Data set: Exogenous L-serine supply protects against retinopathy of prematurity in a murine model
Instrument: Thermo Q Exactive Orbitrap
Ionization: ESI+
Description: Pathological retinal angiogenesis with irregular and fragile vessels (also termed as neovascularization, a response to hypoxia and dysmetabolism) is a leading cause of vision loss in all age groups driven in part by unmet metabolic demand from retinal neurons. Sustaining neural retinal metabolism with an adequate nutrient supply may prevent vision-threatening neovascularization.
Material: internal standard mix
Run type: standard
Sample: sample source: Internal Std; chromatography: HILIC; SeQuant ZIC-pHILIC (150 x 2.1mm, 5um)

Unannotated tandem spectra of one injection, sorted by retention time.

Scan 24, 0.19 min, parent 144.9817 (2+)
51.5403 | 0.082; 55.1417 | 0.116; 56.8684 | 0.113; 57.3429 | 0.097; 58.8587 | 0.085; 59.9337 | 0.103; 60.0629 | 0.102; 60.3166 | 0.078; 60.7067 | 0.126; 61.4950 | 0.128; 61.7594 | 0.098; 62.2086 | 0.115; 62.5664 | 0.102; 62.5698 | 0.106; 62.7082 | 0.097; 62.7300 | 0.104; 62.9296 | 1.000; 64.9458 | 0.118; 66.4936 | 0.078; 66.5586 | 0.107; 67.1589 | 0.114; 69.8941 | 0.150; 75.5450 | 0.081; 78.3274 | 0.114; 78.3593 | 0.175; 84.6744 | 0.124; 88.4617 | 0.114; 89.7847 | 0.088; 91.6855 | 0.084; 94.9200 | 0.098; 121.9661 | 0.871; 135.9437 | 0.090; 144.9822 | 0.242

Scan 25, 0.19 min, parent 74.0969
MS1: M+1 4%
56.9277 | 0.020; 57.8234 | 0.021; 61.6266 | 0.020; 61.7604 | 0.031; 62.1626 | 0.029; 62.7292 | 0.020; 62.8413 | 0.023; 63.2526 | 0.027; 64.2334 | 0.028; 65.5255 | 0.023; 68.4621 | 0.025; 69.8685 | 0.024; 69.8946 | 0.028; 74.0970 | 1.000

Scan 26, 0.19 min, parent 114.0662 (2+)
50.3780 | 0.082; 50.5971 | 0.094; 60.7066 | 0.163; 62.2980 | 0.118; 62.8405 | 0.121; 65.8153 | 0.099; 69.0705 | 0.197; 69.8686 | 0.133; 69.8958 | 0.133; 72.3609 | 0.117; 78.2656 | 0.106; 78.3581 | 0.205; 79.0546 | 0.285; 80.9170 | 0.103; 84.6773 | 0.133; 88.4611 | 0.190; 96.0810 | 0.148; 107.2097 | 0.092; 111.5238 | 0.090; 114.0663 | 1.000; 123.2007 | 0.089; 134.0038 | 0.092

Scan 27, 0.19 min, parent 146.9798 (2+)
54.2513 | 0.161; 56.3418 | 0.186; 56.6160 | 0.175; 59.3018 | 0.178; 60.0615 | 0.249; 60.4479 | 0.218; 61.4950 | 0.192; 61.7612 | 0.187; 62.2105 | 0.243; 63.5314 | 0.197; 64.9277 | 1.000; 65.2341 | 0.166; 65.5242 | 0.190; 65.5280 | 0.169; 69.8927 | 0.250; 78.3575 | 0.270; 79.0473 | 0.190; 80.3194 | 0.155; 84.6755 | 0.201; 85.5009 | 0.151; 85.5877 | 0.183; 88.4600 | 0.290; 100.6487 | 0.296; 113.9030 | 0.180; 115.5411 | 0.165; 123.9643 | 0.827; 128.5651 | 0.151; 133.9909 | 0.171; 134.0010 | 0.201; 146.9799 | 0.179; 157.2552 | 0.170

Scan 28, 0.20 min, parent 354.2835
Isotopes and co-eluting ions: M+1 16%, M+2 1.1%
52.8988 | 0.683; 56.9859 | 0.855; 62.9792 | 0.924; 69.8947 | 0.982; 103.0753 | 1.000

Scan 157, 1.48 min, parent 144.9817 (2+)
54.3612 | 0.086; 56.8697 | 0.076; 58.3089 | 0.087; 59.1761 | 0.089; 59.4275 | 0.099; 60.4472 | 0.176; 61.6266 | 0.107; 62.1631 | 0.109; 62.2108 | 0.121; 62.7082 | 0.097; 62.9297 | 1.000; 63.1163 | 0.103; 64.8024 | 0.137; 66.4075 | 0.083; 69.8941 | 0.107; 78.3583 | 0.148; 79.5347 | 0.079; 82.1284 | 0.076; 84.6749 | 0.188; 88.4592 | 0.121; 91.2048 | 0.091; 92.1710 | 0.077; 92.6612 | 0.088; 100.6464 | 0.132; 104.7584 | 0.085; 115.5362 | 0.110; 115.7037 | 0.086; 121.9663 | 0.955; 133.9923 | 0.099; 136.7880 | 0.079; 144.9823 | 0.110; 157.2541 | 0.102

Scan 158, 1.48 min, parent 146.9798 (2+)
57.4028 | 0.188; 59.0524 | 0.195; 59.9322 | 0.130; 59.9356 | 0.164; 60.4465 | 0.146; 60.8379 | 0.153; 61.7588 | 0.223; 62.0875 | 0.195; 62.2090 | 0.269; 62.2967 | 0.208; 62.7286 | 0.156; 64.9280 | 0.860; 67.7568 | 0.146; 69.0341 | 0.271; 69.8647 | 0.141; 69.8909 | 0.211; 78.3542 | 0.171; 78.3583 | 0.132; 82.5408 | 0.142; 82.9553 | 0.168; 84.6746 | 0.206; 86.8206 | 0.144; 112.5284 | 0.151; 114.3518 | 0.135; 123.9645 | 1.000; 154.3453 | 0.126; 157.2601 | 0.176; 165.0212 | 0.233

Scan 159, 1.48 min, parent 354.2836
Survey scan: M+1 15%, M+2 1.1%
54.0332 | 0.704; 62.9784 | 0.701; 64.0919 | 0.897; 69.8920 | 0.791; 72.1059 | 0.497; 73.0436 | 0.500; 245.9498 | 0.532; 302.9323 | 1.000; 320.7734 | 0.650

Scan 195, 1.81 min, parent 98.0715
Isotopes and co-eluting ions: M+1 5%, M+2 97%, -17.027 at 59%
59.9345 | 0.815; 60.0003 | 0.611; 62.0856 | 0.665; 62.9800 | 0.626; 64.0902 | 1.000; 69.8947 | 0.818; 77.0648 | 0.614

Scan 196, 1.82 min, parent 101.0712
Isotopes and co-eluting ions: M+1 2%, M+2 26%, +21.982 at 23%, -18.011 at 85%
58.9270 | 0.520; 61.9290 | 0.459; 62.0876 | 0.477; 69.8933 | 1.000

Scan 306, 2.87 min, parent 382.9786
51.0005 | 0.195; 58.0672 | 0.193; 61.8920 | 0.214; 61.8952 | 0.265; 69.8919 | 0.213; 128.0525 | 0.477; 133.9993 | 0.221; 151.0161 | 0.149; 168.1944 | 0.149; 170.9546 | 0.168; 211.1084 | 0.603; 211.1344 | 1.000; 382.9780 | 0.605

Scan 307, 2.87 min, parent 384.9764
62.0878 | 0.458; 69.8960 | 0.437; 93.8953 | 0.339; 133.9986 | 0.438; 166.0414 | 0.488; 189.8508 | 0.322; 384.9759 | 1.000

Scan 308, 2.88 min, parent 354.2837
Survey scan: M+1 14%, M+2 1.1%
69.8926 | 0.154; 87.0440 | 0.149; 133.9919 | 0.173; 211.0196 | 0.393; 211.0452 | 1.000; 224.8983 | 0.148; 321.3327 | 0.144

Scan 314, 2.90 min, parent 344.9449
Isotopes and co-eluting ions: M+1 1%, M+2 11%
65.0206 | 0.098; 65.0903 | 0.125; 69.0707 | 0.186; 69.8951 | 0.118; 84.0811 | 0.116; 85.0681 | 0.095; 88.0221 | 0.639; 88.8608 | 0.117; 95.9317 | 0.108; 128.0530 | 0.365; 203.9409 | 0.149; 212.9421 | 0.581; 344.9452 | 1.000

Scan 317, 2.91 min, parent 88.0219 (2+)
56.0501 | 0.140; 61.0112 | 0.035; 61.3623 | 0.007; 62.2081 | 0.006; 71.9909 | 0.058; 72.9986 | 0.568; 78.3539 | 0.006; 84.6727 | 0.006; 88.0220 | 1.000

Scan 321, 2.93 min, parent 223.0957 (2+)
54.0339 | 0.158; 55.5947 | 0.179; 59.4264 | 0.170; 60.4482 | 0.180; 61.2297 | 0.233; 62.0266 | 0.164; 62.0866 | 0.212; 62.2076 | 0.280; 63.1146 | 0.165; 69.8928 | 0.151; 73.5843 | 0.145; 74.1688 | 0.183; 75.0507 | 0.153; 78.3593 | 0.245; 78.4463 | 0.146; 84.6702 | 0.175; 88.4579 | 0.172; 115.5357 | 0.175; 124.7330 | 0.174; 126.8208 | 0.142; 133.9981 | 0.274; 149.0235 | 0.889; 160.1638 | 0.134; 177.0532 | 0.206; 212.9100 | 0.790; 217.2906 | 0.148; 225.0426 | 1.000; 227.0215 | 0.367

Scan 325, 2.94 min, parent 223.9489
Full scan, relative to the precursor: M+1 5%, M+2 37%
51.9742 | 0.012; 56.0502 | 0.023; 60.9669 | 0.015; 62.9298 | 0.034; 72.9989 | 0.047; 73.9891 | 0.013; 88.0220 | 0.682; 121.9663 | 0.014; 123.9815 | 0.021; 182.9234 | 0.049; 200.9334 | 1.000; 213.9232 | 0.059; 214.9491 | 0.017; 223.9485 | 0.109

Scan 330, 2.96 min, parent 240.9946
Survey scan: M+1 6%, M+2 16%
58.0667 | 0.093; 61.8938 | 0.155; 62.0875 | 0.075; 69.8922 | 0.137; 84.0024 | 0.070; 88.0219 | 1.000; 119.9939 | 0.342; 175.0574 | 0.061; 212.2105 | 0.498

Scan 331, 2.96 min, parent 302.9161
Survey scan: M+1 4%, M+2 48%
52.9849 | 0.010; 55.9372 | 0.013; 56.0501 | 0.034; 60.9660 | 0.013; 69.8939 | 0.012; 71.9908 | 0.013; 72.9987 | 0.109; 88.0220 | 1.000; 133.9933 | 0.014; 201.9411 | 0.097; 212.1894 | 0.056; 258.2907 | 0.011

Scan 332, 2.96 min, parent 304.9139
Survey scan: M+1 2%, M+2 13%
56.0502 | 0.054; 72.9988 | 0.104; 88.0220 | 1.000; 90.0177 | 0.069; 203.9394 | 0.081; 212.1595 | 0.059; 212.1854 | 0.062; 281.2212 | 0.015; 304.9149 | 0.497

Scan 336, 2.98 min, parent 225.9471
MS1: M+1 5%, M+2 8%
55.0283 | 0.031; 59.9324 | 0.033; 59.9949 | 0.034; 64.0904 | 0.033; 69.9199 | 0.033; 72.9987 | 0.061; 88.0221 | 0.713; 90.0176 | 0.088; 164.8926 | 0.035; 202.9311 | 1.000; 225.9474 | 0.108

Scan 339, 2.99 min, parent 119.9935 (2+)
53.6456 | 0.030; 56.0500 | 0.063; 57.2222 | 0.038; 60.9986 | 0.071; 61.2298 | 0.041; 61.4272 | 0.034; 62.2076 | 0.049; 62.5665 | 0.050; 62.5702 | 0.038; 62.7052 | 0.037; 63.2553 | 0.036; 69.8910 | 0.034; 72.9987 | 0.032; 73.4719 | 0.031; 76.0221 | 0.987; 78.3248 | 0.037; 78.3559 | 0.054; 84.6712 | 0.045; 84.8558 | 0.039; 85.8267 | 0.029; 88.0220 | 0.592; 88.4580 | 0.054; 90.4896 | 0.034; 119.9937 | 1.000; 121.9229 | 0.032

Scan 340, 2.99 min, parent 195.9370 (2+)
54.3044 | 0.061; 58.0665 | 0.067; 58.4320 | 0.072; 59.8064 | 0.059; 60.0631 | 0.058; 61.4939 | 0.103; 62.2090 | 0.119; 62.7283 | 0.092; 62.7317 | 0.069; 64.0911 | 0.084; 66.5578 | 0.070; 69.8937 | 0.085; 70.2899 | 0.059; 76.0219 | 0.101; 77.2452 | 0.069; 78.3563 | 0.119; 88.0218 | 0.272; 88.1444 | 0.062; 88.4598 | 0.077; 92.1712 | 0.062; 100.6448 | 0.105; 115.5401 | 0.067; 119.9937 | 1.000; 133.9955 | 0.094; 151.9655 | 0.131; 203.1059 | 0.064; 214.8669 | 0.269

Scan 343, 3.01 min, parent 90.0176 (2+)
50.4429 | 0.023; 51.4044 | 0.026; 55.4105 | 0.024; 55.5147 | 0.023; 56.0501 | 0.162; 57.2248 | 0.021; 58.0657 | 0.026; 60.4522 | 0.025; 61.0981 | 0.023; 61.8924 | 0.030; 62.2089 | 0.040; 62.5673 | 0.030; 62.7293 | 0.024; 63.3928 | 0.032; 64.0914 | 0.034; 69.8664 | 0.030; 69.8913 | 0.030; 71.3150 | 0.023; 72.0453 | 0.028; 73.9865 | 0.049; 74.9944 | 0.457; 78.3585 | 0.041; 84.6717 | 0.032; 84.6769 | 0.026; 88.4579 | 0.037; 90.0178 | 1.000; 97.4972 | 0.024; 100.6497 | 0.026

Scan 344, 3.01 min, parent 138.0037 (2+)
55.2997 | 0.111; 55.9391 | 0.091; 56.6328 | 0.099; 59.0513 | 0.127; 59.6785 | 0.105; 60.9662 | 0.113; 61.2283 | 0.124; 61.4932 | 0.138; 62.2071 | 0.173; 62.7069 | 0.153; 62.7289 | 0.137; 62.8412 | 0.111; 63.6707 | 0.136; 65.5263 | 0.106; 66.7077 | 0.121; 67.1598 | 0.107; 67.8507 | 0.108; 69.8919 | 0.153; 76.5029 | 0.098; 78.3559 | 0.155; 84.6721 | 0.157; 87.2689 | 0.143; 88.0220 | 1.000; 88.4559 | 0.158; 115.4826 | 0.115; 115.5387 | 0.122; 133.9960 | 0.141; 157.2583 | 0.167

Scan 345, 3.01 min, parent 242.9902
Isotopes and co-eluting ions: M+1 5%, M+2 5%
60.0606 | 0.665; 61.8923 | 0.681; 69.8923 | 0.771; 76.8733 | 0.628; 88.0221 | 1.000

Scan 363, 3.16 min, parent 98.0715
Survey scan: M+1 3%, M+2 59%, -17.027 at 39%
57.8236 | 0.478; 59.1134 | 0.512; 60.3198 | 0.573; 60.9669 | 0.531; 61.4943 | 0.488; 62.2091 | 0.723; 63.8098 | 0.563; 66.7592 | 0.532; 67.1588 | 0.478; 78.3270 | 0.533; 78.3605 | 1.000; 78.3917 | 0.525; 80.0210 | 0.444; 84.6736 | 0.557; 86.8215 | 0.534; 88.4595 | 0.771; 88.4652 | 0.589; 93.1531 | 0.488; 98.0713 | 0.746

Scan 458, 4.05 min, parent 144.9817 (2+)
58.4323 | 0.090; 59.9342 | 0.105; 60.5772 | 0.086; 60.7065 | 0.115; 61.4938 | 0.185; 62.2086 | 0.146; 62.2280 | 0.099; 62.9297 | 1.000; 66.5576 | 0.089; 69.8676 | 0.125; 69.8926 | 0.123; 78.3585 | 0.165; 79.1467 | 0.086; 79.3807 | 0.089; 84.6740 | 0.151; 88.4558 | 0.120; 88.8600 | 0.087; 89.7828 | 0.085; 91.2047 | 0.101; 100.6453 | 0.155; 115.5403 | 0.106; 121.9662 | 0.997; 134.0024 | 0.100; 144.9815 | 0.161; 157.2587 | 0.114; 160.5688 | 0.090

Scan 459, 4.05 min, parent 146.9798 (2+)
50.1131 | 0.173; 53.0193 | 0.172; 54.8384 | 0.175; 56.0535 | 0.177; 57.8230 | 0.195; 59.3021 | 0.174; 60.9688 | 0.235; 61.4942 | 0.262; 62.0882 | 0.174; 62.2107 | 0.252; 62.2973 | 0.240; 62.7485 | 0.162; 62.8415 | 0.196; 63.2525 | 0.208; 64.9279 | 1.000; 69.0341 | 0.533; 69.8912 | 0.258; 78.3581 | 0.278; 83.7898 | 0.251; 84.6755 | 0.207; 88.4567 | 0.203; 100.6477 | 0.197; 123.9645 | 0.945; 133.9976 | 0.172; 136.7846 | 0.151

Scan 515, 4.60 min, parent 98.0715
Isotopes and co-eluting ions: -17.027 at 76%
55.8227 | 0.548; 57.7026 | 0.545; 59.6796 | 0.577; 60.1907 | 0.710; 62.2075 | 0.640; 62.2958 | 0.788; 62.5667 | 1.000; 62.5702 | 0.574; 63.8099 | 0.555; 64.5173 | 0.678; 65.2357 | 0.547; 65.5259 | 0.564; 69.8930 | 0.593; 78.3572 | 0.980; 84.6694 | 0.607; 85.0708 | 0.568; 87.2688 | 0.612; 88.4567 | 0.855
